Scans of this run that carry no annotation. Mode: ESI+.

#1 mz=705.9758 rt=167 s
strong (>30%): 644.013
medium (5-30%): 288.928 292.964 330.960 373.860 394.447 421.864 423.034 460.702 483.953 493.028 499.158 518.022 519.023 530.961 534.935 581.380 582.020 588.489 602.038 618.625 622.015 622.050 623.923 624.216 640.995 641.439 643.870 645.028 645.119 645.978 646.029 652.479 677.969 685.966 705.977

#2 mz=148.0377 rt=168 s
strong (>30%): 132.002 135.103
medium (5-30%): 103.057 106.002 118.061 120.082 122.095 124.014 126.968 134.095 138.091 140.077

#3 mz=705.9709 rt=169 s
strong (>30%): 644.006
medium (5-30%): 339.211 344.813 347.843 351.968 381.868 415.974 432.501 472.070 477.974 489.855 504.884 519.953 519.985 532.094 562.011 566.808 584.181 600.777 602.015 603.038 610.406 610.725 622.009 622.939 623.018 643.401 645.020 646.015 673.695 684.863 685.978 687.010 705.975
weak (<5%): 548.773 634.491

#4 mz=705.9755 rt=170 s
strong (>30%): 644.009 645.018
medium (5-30%): 228.228 304.331 422.956 424.103 435.374 451.805 455.157 473.836 483.761 490.155 498.331 504.517 509.734 521.920 530.764 533.932 541.936 543.118 582.009 598.925 599.997 601.465 602.049 611.695 619.824 622.028 635.826 644.759 646.014 647.572 665.969 667.860 703.963 705.968

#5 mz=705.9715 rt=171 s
strong (>30%): 644.012
medium (5-30%): 219.981 314.966 334.918 338.937 350.033 396.905 437.266 437.940 453.016 458.970 462.995 470.843 524.405 542.006 548.913 558.405 559.276 562.037 575.889 582.984 585.914 589.871 594.389 602.022 622.021 623.466 623.769 633.054 634.792 638.962 645.010 649.940 654.560 688.529 705.976

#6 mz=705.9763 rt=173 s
strong (>30%): 644.009
medium (5-30%): 207.036 287.044 335.071 341.263 384.865 413.016 436.110 449.730 455.986 465.516 490.940 502.847 507.490 527.312 548.596 554.508 555.972 576.032 576.983 582.028 599.943 607.901 622.026 622.075 624.296 624.380 628.211 644.466 645.021 646.028 655.242 662.363 678.731 685.040 689.135

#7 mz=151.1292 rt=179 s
strong (>30%): 134.097 135.104 151.130
medium (5-30%): 94.077 106.064 107.085 110.974 117.066 120.084 132.000 132.078 134.061 136.109 136.922 148.111
weak (<5%): 107.067 116.971 124.049 133.081 136.836

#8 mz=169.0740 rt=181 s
strong (>30%): 169.076
medium (5-30%): 115.052 124.107 126.968 130.004 141.061 146.996 152.006 152.954

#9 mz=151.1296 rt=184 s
strong (>30%): 134.094 135.104 151.129
medium (5-30%): 108.081 110.005 110.972 110.995 119.003 120.080 121.082 128.017 132.007 134.120 136.107 148.940 149.027
weak (<5%): 134.033 137.022

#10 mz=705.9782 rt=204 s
strong (>30%): 644.006
medium (5-30%): 173.862 206.947 211.142 269.101 312.921 343.226 375.906 393.009 395.154 395.978 437.869 469.005 469.880 502.891 508.198 513.542 518.996 538.015 545.008 550.933 551.074 552.911 561.999 567.789 582.042 606.895 629.773 634.110 644.992 645.027 646.003 685.985 687.688 703.461 705.981

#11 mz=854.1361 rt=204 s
strong (>30%): 644.011
medium (5-30%): 130.061 188.923 235.091 237.104 270.979 317.795 335.009 359.924 365.123 441.358 460.937 475.167 475.492 534.052 547.371 561.843 575.483 576.075 639.363 639.630 643.921 645.014 646.023 656.374 661.006 662.030 662.368 691.080 729.827 738.915 760.823 791.992 850.997 851.045 852.155

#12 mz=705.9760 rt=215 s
strong (>30%): 644.008 646.031
medium (5-30%): 193.923 252.959 301.093 311.027 317.901 320.893 365.138 370.915 393.049 445.469 453.418 472.858 473.819 479.973 489.446 495.151 505.170 523.836 528.058 540.011 545.231 559.892 600.129 602.031 607.700 616.593 618.289 618.878 624.953 644.073 645.003 645.164 649.143 705.977

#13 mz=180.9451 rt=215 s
strong (>30%): 160.052 169.058
medium (5-30%): 109.072 115.055 116.991 120.048 122.990 130.072 136.076 137.050 138.058 139.017 140.959 140.995 141.935 142.042 144.080 146.994 149.981 151.046 151.974 152.972 153.961 155.020 155.121 157.175 160.116 160.986 162.177 162.972 165.031 168.059 172.116 172.945 178.062
weak (<5%): 101.949

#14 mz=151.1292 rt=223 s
strong (>30%): 134.096 135.104
medium (5-30%): 94.061 105.016 110.011 120.082 132.000 151.132
weak (<5%): 96.995 104.005 104.049 110.978 121.091 124.012 128.025 134.941 136.112 138.091 141.023 148.115 149.115

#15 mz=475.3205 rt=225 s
strong (>30%): 475.323
medium (5-30%): 137.092 152.014 168.963 197.034 203.958 224.908 232.132 284.856 287.752 290.927 311.205 329.015 333.099 333.383 335.953 337.297 340.213 340.282 346.993 352.969 372.123 374.896 383.379 384.053 403.094 403.886 410.863 410.952 418.820 422.895 424.435 448.486 449.051 453.995 473.130

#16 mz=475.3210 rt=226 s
strong (>30%): 475.322
medium (5-30%): 132.980 170.958 193.998 205.995 213.951 235.110 267.104 295.200 301.083 331.213 387.238 392.449 402.962 405.047 453.058
weak (<5%): 156.888 182.001 214.001 231.050 242.106 245.123 276.018 300.044 302.078 311.184 313.199 319.091 350.066 371.049 382.187 393.048 412.862 421.770 472.157 473.459

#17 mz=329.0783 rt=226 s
strong (>30%): 267.107 283.074 301.086 319.092 329.079
medium (5-30%): 136.004 159.010 160.048 169.005 177.020 184.047 187.014 219.008 228.068 243.024 245.130 246.074 247.068 249.086 255.077 264.099 268.111 274.077 284.076 287.030 299.955 301.010 301.262 302.091 303.099 309.101 311.065 320.102 321.103 327.104 327.176

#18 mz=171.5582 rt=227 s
strong (>30%): 142.040 151.046 160.051 169.056
medium (5-30%): 91.054 91.070 95.083 103.053 105.997 109.078 117.070 126.021 128.045 128.990 129.053 130.061 131.064 132.006 132.994 133.010 136.041 137.045 137.967 138.019 138.056 138.831 143.042 147.022 150.014 150.113 151.005 157.970 159.009 167.982 169.010 170.057

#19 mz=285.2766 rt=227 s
strong (>30%): 130.065 245.130 264.102
medium (5-30%): 102.063 103.051 120.075 121.080 131.069 132.082 135.116 153.061 154.062 159.042 160.051 163.043 164.150 169.005 179.035 181.167 183.095 184.106 196.074 199.123 209.114 212.022 218.140 235.101 241.015 244.914 253.123 261.030 265.117 274.077 283.075 283.273 285.275

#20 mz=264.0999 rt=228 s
strong (>30%): 264.101
medium (5-30%): 109.076 120.076 128.042 128.978 136.980 137.069 142.042 146.056 147.020 151.041 154.032 154.067 155.015 158.025 160.050 165.032 171.044 174.992 179.001 188.032 189.922 191.021 197.974 199.064 217.080 217.135 228.890 229.070 241.899 242.107 245.128 245.194 255.043 258.068 261.761

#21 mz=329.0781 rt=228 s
strong (>30%): 283.072 301.085 319.094
medium (5-30%): 131.000 134.001 154.020 156.134 159.015 160.035 169.056 177.025 186.928 200.905 201.978 213.061 222.996 228.056 231.052 244.917 247.052 249.920 256.054 258.944 267.110 269.059 272.150 282.276 284.024 286.279 289.101 303.082 322.013 324.084 327.112 327.229 329.076

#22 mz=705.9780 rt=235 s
strong (>30%): 644.011
medium (5-30%): 285.017 303.970 320.900 322.889 323.851 362.962 393.989 406.077 415.057 458.411 505.550 511.830 511.942 518.003 570.942 572.879 582.014 602.028 603.932 604.016 626.506 628.460 629.818 643.471 644.097 644.289 645.023 645.073 649.615 659.217 659.442 665.984 676.901 696.001 705.982

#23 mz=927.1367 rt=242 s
strong (>30%): 306.120 307.123
medium (5-30%): 135.005 195.092 306.207 308.118 309.176 309.236 310.181 333.110 358.849 385.080 432.021 488.517 498.571 523.066 598.462 635.861 644.014 645.021 714.840 732.890 925.136
weak (<5%): 488.918 570.857 573.789 648.976 651.168 669.229 772.877 817.084 891.851 922.009

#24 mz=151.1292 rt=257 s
strong (>30%): 134.097 135.103
medium (5-30%): 110.011 110.974 119.071 120.080 121.086 132.004 134.975 135.130 136.107 151.131
weak (<5%): 102.966 105.034 106.063 118.067 118.938 134.934 135.913 138.087

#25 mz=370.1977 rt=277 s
strong (>30%): 149.986 188.914 195.899 205.048 211.985 217.896 243.937 247.973 256.982 267.166 270.000 274.898 292.757 297.935 303.141 303.980 308.900 308.980 309.166 323.998 327.227 328.990 333.983 334.911 334.947 346.864 347.994 348.106 349.002 354.912

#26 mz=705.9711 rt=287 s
strong (>30%): 644.010
medium (5-30%): 301.117 351.975 359.931 430.926 433.972 435.977 441.128 451.149 456.513 467.881 472.468 492.816 498.874 498.905 528.913 538.005 541.858 545.937 563.014 582.018 593.802 601.011 602.036 602.764 613.089 619.809 634.968 638.000 645.010 646.013 647.000 655.996 656.797 661.902 677.969

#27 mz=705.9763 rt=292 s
strong (>30%): 644.008
medium (5-30%): 199.081 204.934 259.092 299.962 303.055 312.031 394.992 395.214 397.171 401.119 403.846 415.491 480.457 517.994 525.851 531.456 531.929 533.013 540.006 543.007 576.037 586.439 592.125 602.007 602.051 608.622 609.413 622.015 627.762 646.009 667.202 690.133 703.567 704.026 705.971

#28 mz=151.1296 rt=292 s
strong (>30%): 134.097 135.104
medium (5-30%): 93.072 117.057 120.080 122.084 132.004 134.938 136.107 151.129
weak (<5%): 105.069 107.073 108.902 110.974 111.009 121.095 123.012 128.985 132.073 133.088 140.060 141.958

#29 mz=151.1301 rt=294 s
strong (>30%): 135.104
medium (5-30%): 120.078 134.096 136.107 148.112 151.131
weak (<5%): 94.077 95.079 103.057 104.052 107.075 108.077 110.004 121.084 122.061 122.095 123.016 128.992 131.998 137.111 138.977 149.122

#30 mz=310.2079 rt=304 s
strong (>30%): 250.177
medium (5-30%): 130.066 131.066 142.051 180.102 193.106 194.123 203.058 209.042 220.965 232.933 235.055 245.001 251.180 252.177 256.921 269.948 272.885 275.202 280.133 287.017 288.925 295.114 303.190 304.876
weak (<5%): 217.004 242.925 250.272

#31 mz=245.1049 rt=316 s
strong (>30%): 245.107
medium (5-30%): 103.057 115.958 128.049 136.987 144.974 154.082 155.079 171.120 174.905 180.954 187.037 190.071 192.893 200.970 209.051 210.143 216.137 217.084 218.090 221.990 224.041 227.063 227.909 243.095

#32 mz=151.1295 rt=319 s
strong (>30%): 134.097 135.104 151.129
medium (5-30%): 103.055 106.063 110.974 111.978 116.933 118.066 120.080 123.012 129.993 132.002 135.063 136.106 137.045 137.106
weak (<5%): 122.100 128.017 128.987 133.088 133.870 135.181

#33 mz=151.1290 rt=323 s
strong (>30%): 134.096 135.104
medium (5-30%): 110.012 120.080 134.941 136.108 148.115 151.131
weak (<5%): 91.054 94.073 95.029 106.064 109.062 110.978 117.073 118.067 118.967 119.075 119.985 121.972 122.060 122.080 122.096 132.006 133.086 135.001 143.056

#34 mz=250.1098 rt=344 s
strong (>30%): 134.045 182.049 250.112
medium (5-30%): 100.984 120.035 128.981 130.084 135.024 135.047 140.023 143.995 146.049 149.997 152.058 158.103 163.936 165.020 166.941 167.026 168.930 169.938 183.053 184.047 186.945 188.029 194.047 216.029
weak (<5%): 176.978

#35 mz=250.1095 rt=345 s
strong (>30%): 134.044 182.048 250.112
medium (5-30%): 96.981 108.042 123.078 126.939 128.101 134.015 136.057 140.026 150.003 161.990 162.954 165.022 174.803 176.896 180.971 181.036 182.938 183.047 184.042 184.948 186.918 188.966 192.087 194.051 204.012 205.034 207.050 207.085 208.928 220.111 221.075 221.937 232.936

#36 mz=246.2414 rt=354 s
strong (>30%): 246.242
medium (5-30%): 106.087 107.967 114.921 130.066 132.967 133.992 139.973 142.015 147.000 160.953 162.949 171.120 172.022 172.098 184.055 185.918 187.958 221.030 221.987 225.156 225.963 227.177 228.234 234.970 236.963
weak (<5%): 127.011 174.903

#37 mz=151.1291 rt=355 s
strong (>30%): 134.097 135.104
medium (5-30%): 120.080 132.007 133.091 136.105 151.131
weak (<5%): 56.056 91.055 106.065 107.071 108.083 109.091 110.974 116.114 118.009 132.082 134.176 135.137 136.060 137.111 137.148 139.059 148.111 149.042

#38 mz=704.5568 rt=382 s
strong (>30%): 644.011
medium (5-30%): 184.072 193.998 269.853 305.920 311.933 311.957 320.957 371.122 417.872 424.927 432.961 434.893 444.928 446.146 450.887 452.982 473.018 478.888 487.880 493.890 526.847 532.825 554.752 564.541 583.811 585.486 597.815 602.051 619.888 624.092 644.669 645.013 646.034 648.591 660.925

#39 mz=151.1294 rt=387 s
strong (>30%): 134.096 135.104
medium (5-30%): 120.079 132.001 136.106 151.132
weak (<5%): 105.069 106.069 107.073 110.007 116.061 122.060 122.098 128.020 129.017 132.075 132.121 134.937 135.136 138.091 148.116 149.120

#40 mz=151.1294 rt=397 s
strong (>30%): 134.096 135.104
medium (5-30%): 93.072 120.081 136.107 148.111 151.133
weak (<5%): 97.989 105.958 106.065 107.073 115.053 116.928 119.073 122.091 132.007 132.085 136.929 137.153 149.015 149.120

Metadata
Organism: Fusobacterium periodonticum
Instrument: maXis
Material: biofilm extract
Data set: LCMS data from oral isolates during in vitro metabolism of sugar and lactate
Repository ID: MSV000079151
